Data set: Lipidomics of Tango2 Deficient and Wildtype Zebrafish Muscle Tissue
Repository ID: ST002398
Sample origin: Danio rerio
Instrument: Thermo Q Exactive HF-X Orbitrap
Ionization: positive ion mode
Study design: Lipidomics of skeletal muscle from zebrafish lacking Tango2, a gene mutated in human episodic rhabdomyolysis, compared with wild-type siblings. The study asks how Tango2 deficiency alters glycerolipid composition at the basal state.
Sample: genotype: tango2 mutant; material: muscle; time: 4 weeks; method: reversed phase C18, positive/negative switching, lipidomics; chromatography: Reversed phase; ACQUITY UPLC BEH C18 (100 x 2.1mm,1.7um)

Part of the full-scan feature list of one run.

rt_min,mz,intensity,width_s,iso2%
8.60,858.5045,4.6e7,9,15
8.60,750.5428,2.3e7,9,10
8.60,1662.0442,4.9e6,8,69
8.60,1498.4117,3.7e6,446,-
8.60,683.5041,3.5e6,8,-
8.60,243.2874,2.5e6,13,-
8.60,815.4626,2.5e6,5,-
8.60,850.5974,2.0e6,7,-
8.63,623.5034,2.3e7,12,11
8.63,851.6364,1.5e7,8,20
8.63,874.4796,1.2e7,8,-
8.63,1694.0212,7.7e6,7,64
8.63,883.5300,6.4e6,13,-
8.63,1678.0496,6.3e6,5,57
8.63,218.8735,4.6e6,15,-
8.63,354.2788,4.1e6,9,-
8.63,1719.0472,4.1e6,7,-
8.63,1602.0564,3.6e6,7,58
8.63,608.4653,3.4e6,7,-
8.65,842.5691,1.7e7,11,14
8.65,1648.0360,1.5e7,8,54
8.65,870.6007,1.0e7,8,-
8.65,1638.0451,8.8e6,5,-
8.65,1690.0881,8.7e6,8,79
8.65,1614.0466,7.5e6,7,-
8.65,1575.1219,2.7e6,5,-
8.65,355.2835,2.7e6,20,-
8.65,718.5291,2.4e6,17,-
8.65,1628.0687,2.4e6,9,-
8.67,218.8760,9.8e6,9,-
8.67,1623.0992,5.2e6,7,-
8.67,1598.0145,5.0e6,7,-
8.67,1667.0845,4.6e6,11,-
8.67,1625.0619,3.1e6,7,-
8.69,1535.0900,1.7e7,9,-
8.69,1658.1187,1.3e7,9,-
8.69,1582.0850,1.1e7,8,-
8.69,743.4632,8.9e6,11,-
8.69,1708.1352,3.7e6,5,-
8.69,1710.1473,3.0e6,13,-
8.69,1577.4281,2.6e6,202,-
8.69,518.3248,2.5e6,13,-
8.69,602.4793,2.2e6,7,-
8.69,502.3296,1.8e6,11,-
8.72,1660.1331,2.9e7,7,-
8.72,818.5099,2.7e7,11,21
8.72,786.5617,2.3e7,12,-
8.72,1546.0863,2.1e7,9,-
8.72,1568.1094,1.6e7,8,77
8.72,1592.0708,1.4e7,9,54
8.72,1523.0896,1.1e7,8,-
8.72,1542.0563,9.8e6,7,-
8.72,1567.1130,7.0e6,5,-
8.72,1684.1388,6.9e6,8,-
8.72,834.5066,4.7e6,11,-
8.72,759.4373,3.2e6,9,-
8.72,355.0696,2.4e6,50,-
8.72,1530.0911,2.4e6,8,-
8.72,1644.1123,2.0e6,8,-
8.72,520.3399,1.9e6,16,-
8.74,902.5654,1.2e7,9,19
8.74,1544.0715,6.4e6,8,-
8.74,785.5564,5.7e6,15,-
8.74,1652.1310,5.3e6,7,79
8.74,1647.1202,3.7e6,17,-
8.74,707.4415,3.0e6,7,-
8.74,1725.4664,3.0e6,146,-
8.74,919.5423,2.8e6,9,-
8.74,585.4511,2.7e6,11,-
8.76,677.4326,2.6e7,12,-
8.76,814.5751,2.0e7,9,-
8.76,842.5101,1.0e7,9,-
8.76,864.5890,6.1e6,7,-
8.76,712.4924,4.9e6,11,-
8.76,436.7931,3.8e6,8,-
8.76,1795.4882,3.1e6,129,-
8.76,886.5913,3.1e6,8,-
8.76,918.5423,2.8e6,8,-
8.76,1711.1486,2.0e6,7,-
8.78,834.5644,4.1e7,8,-
8.78,784.4888,8.9e6,8,-
8.78,894.5622,5.4e6,7,-
8.78,772.5434,4.6e6,7,-
8.78,571.4717,4.0e6,12,-
8.78,565.3080,2.8e6,7,-
8.80,599.5035,1.9e7,12,10
8.80,429.3728,9.6e6,13,-
8.80,737.4905,7.1e6,8,-
8.80,726.5425,5.0e6,8,-
8.80,690.5069,5.0e6,11,-
8.80,694.4596,4.4e6,8,-
8.80,1796.6980,3.9e6,14,73
8.80,1521.0786,2.6e6,15,-
8.83,846.6016,2.1e7,8,-
8.83,771.5729,1.3e7,9,-
8.83,531.4080,1.2e7,8,-
8.83,1596.1031,1.2e7,17,-
8.83,880.5147,8.3e6,11,-
8.83,464.4466,3.0e6,7,-
8.83,553.3902,3.0e6,5,-
8.83,1872.5068,1.9e6,9,-
8.85,662.5129,5.4e6,11,-
8.85,1575.4299,4.6e6,228,-
8.85,908.5431,3.1e6,8,-
8.85,845.5274,2.2e6,10,-
8.85,669.4862,1.9e6,13,-
8.87,868.5264,2.8e7,10,19
8.87,740.5202,1.4e7,12,-
8.87,793.4830,5.2e6,12,-
8.87,838.5854,5.0e6,7,-
8.87,761.5499,2.9e6,15,-
8.87,775.5715,2.3e6,5,-
8.87,612.5071,1.8e6,7,-
8.89,1642.0825,1.1e7,7,82
8.89,1505.1079,8.1e6,7,50
8.89,736.4929,6.0e6,10,-
8.89,573.4878,5.9e6,9,-
8.89,1666.1538,5.6e6,10,-
8.89,1678.1416,4.0e6,7,80
8.89,1682.1159,4.0e6,8,-
8.89,770.5140,3.9e6,7,-
8.89,835.5079,3.5e6,11,-
8.89,984.2768,3.1e6,472,-
8.89,707.5696,2.6e6,7,-
8.89,1281.3513,1.9e6,20,-
8.89,1530.0587,1.8e6,8,-
8.91,1572.1033,3.6e7,9,60
8.91,738.5437,3.2e7,15,-
8.91,776.5203,3.1e7,13,-
8.91,1622.1198,1.8e7,12,-
8.91,1496.0696,1.7e7,9,45
8.91,1485.6354,5.7e6,20,33
8.91,1566.0540,5.7e6,5,-
8.91,1606.0902,5.0e6,13,-
8.91,1429.0767,4.8e6,7,-
8.91,595.4719,3.6e6,11,-
8.91,1493.0607,3.5e6,7,-
8.91,1355.3710,2.8e6,78,-
8.91,1504.4103,2.1e6,17,-
8.91,1554.0680,2.1e6,16,-
8.91,674.5131,1.8e6,7,-
8.91,1517.0417,1.8e6,11,-
8.94,1534.0882,4.9e7,8,53
8.94,1560.1027,4.5e7,9,55
8.94,1508.0701,3.5e7,8,55
8.94,597.4881,3.3e7,9,-
8.94,218.8721,1.0e7,15,-
8.94,1668.1030,9.2e6,6,92
8.94,1568.0726,8.7e6,10,-
8.94,1618.0839,7.7e6,7,-
8.94,1616.1301,6.7e6,8,-
8.94,1590.1245,6.7e6,9,-
8.94,1602.1286,6.2e6,10,-
8.94,1650.4479,4.5e6,152,-
8.94,1518.0734,4.0e6,10,92
8.94,1458.0557,3.7e6,10,-
8.94,717.4479,2.8e6,9,-
8.94,1540.0988,2.5e6,7,-
8.94,760.4884,2.3e6,10,-
8.94,1456.0969,2.0e6,5,-
8.96,738.5069,4.7e7,8,-
8.96,623.5039,2.3e7,12,-
8.96,1522.0872,2.0e7,9,56
8.96,760.5488,6.8e6,13,-
8.96,1484.0701,6.2e6,10,-
8.96,1576.1272,5.5e6,9,-
8.96,1690.1459,4.6e6,7,-
8.96,1542.0675,3.9e6,8,-
8.96,1565.1038,3.9e6,7,-
8.96,1627.0586,3.6e6,5,-
8.96,900.5572,3.1e6,17,-
8.98,1548.0999,1.9e7,10,-
8.98,909.5493,6.7e6,11,-
8.98,1710.1541,5.0e6,7,91
8.98,926.5760,4.1e6,9,-
8.98,688.5286,3.7e6,14,-
8.98,1629.1335,3.2e6,25,-
8.98,1530.0785,3.1e6,11,-
8.98,907.2602,2.2e6,24,-
9.00,649.5166,3.2e7,16,17
9.00,1686.1487,8.1e6,16,-
9.00,928.5844,7.8e6,7,-
9.00,1484.6320,5.5e6,22,-
9.02,740.5588,4.2e7,9,-
9.02,842.5674,2.1e7,7,-
9.02,611.4674,1.3e7,8,-
9.02,714.5430,1.2e7,16,-
9.02,896.6172,1.2e7,8,-
9.02,628.4939,1.1e7,7,-
9.02,898.5941,1.0e7,8,-
9.02,868.5850,7.8e6,12,-
9.02,335.2581,6.8e6,8,-
9.02,633.4492,6.5e6,5,-
9.02,774.5645,5.4e6,13,-
9.02,774.5071,3.3e6,7,-
9.02,593.4565,3.2e6,8,-
9.02,333.2423,3.2e6,5,-
9.02,724.4926,3.2e6,8,-
9.02,840.5908,3.0e6,13,-
9.02,583.4728,2.8e6,7,-
